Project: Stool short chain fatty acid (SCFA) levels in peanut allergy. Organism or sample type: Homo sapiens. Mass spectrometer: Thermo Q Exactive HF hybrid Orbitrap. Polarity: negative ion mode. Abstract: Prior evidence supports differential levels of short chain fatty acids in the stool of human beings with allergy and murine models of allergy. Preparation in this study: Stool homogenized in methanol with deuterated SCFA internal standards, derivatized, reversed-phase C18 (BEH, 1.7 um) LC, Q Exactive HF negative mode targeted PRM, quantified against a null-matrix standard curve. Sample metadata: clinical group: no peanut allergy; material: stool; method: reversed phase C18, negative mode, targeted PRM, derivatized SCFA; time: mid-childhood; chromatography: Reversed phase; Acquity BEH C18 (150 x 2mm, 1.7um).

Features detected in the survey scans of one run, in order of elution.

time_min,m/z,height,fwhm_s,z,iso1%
5.86,273.9182,1.2e4,66,-,-
5.86,181.9368,8.6e3,28,-,-
5.86,155.9304,5.6e3,4,-,-
5.86,207.9834,5.4e3,2,-,-
5.86,355.8933,5.0e3,32,-,-
5.86,178.8146,2.2e4,33,-,-
5.86,325.8620,1.0e4,68,-,-
5.86,292.9088,9.3e3,46,-,-
5.86,352.8720,9.2e3,6,-,-
5.86,265.8508,7.9e3,62,-,-
5.86,309.8562,7.9e3,18,-,-
5.86,180.8120,7.7e3,4,-,-
5.86,283.9467,7.5e3,57,-,-
5.86,218.9698,5.5e3,7,-,-
5.86,287.0883,4.9e3,2,-,-
5.87,199.9389,8.0e3,3,-,-
5.87,189.8882,5.9e3,26,-,-
5.87,181.9166,5.5e3,60,-,-
5.87,341.9054,5.3e3,4,-,-
5.87,390.8918,4.8e3,3,-,-
5.87,288.9530,4.7e3,6,-,-
5.87,255.8815,4.5e3,9,-,-
5.87,363.8693,7.1e3,6,-,-
5.87,323.9091,7.1e3,12,-,-
5.87,377.8574,6.4e3,2,-,-
5.87,417.9249,6.0e3,48,-,-
5.87,169.0497,5.7e3,32,-,-
5.87,229.1077,4.3e3,3,-,-
5.87,162.9115,3.8e3,3,-,-
5.88,193.9260,5.2e3,14,-,-
5.88,387.1145,4.5e3,6,-,-
5.88,224.9126,5.8e3,9,-,-
5.88,180.8119,4.8e3,6,-,-
5.88,294.0731,9.6e3,5,-,-
5.88,222.9057,6.0e3,44,-,-
5.88,172.9362,4.6e3,4,-,-
5.88,161.0445,4.1e3,2,-,-
5.89,197.1247,1.1e4,3,-,-
5.89,180.9226,6.4e3,10,-,-
5.89,192.8897,5.4e3,38,-,-
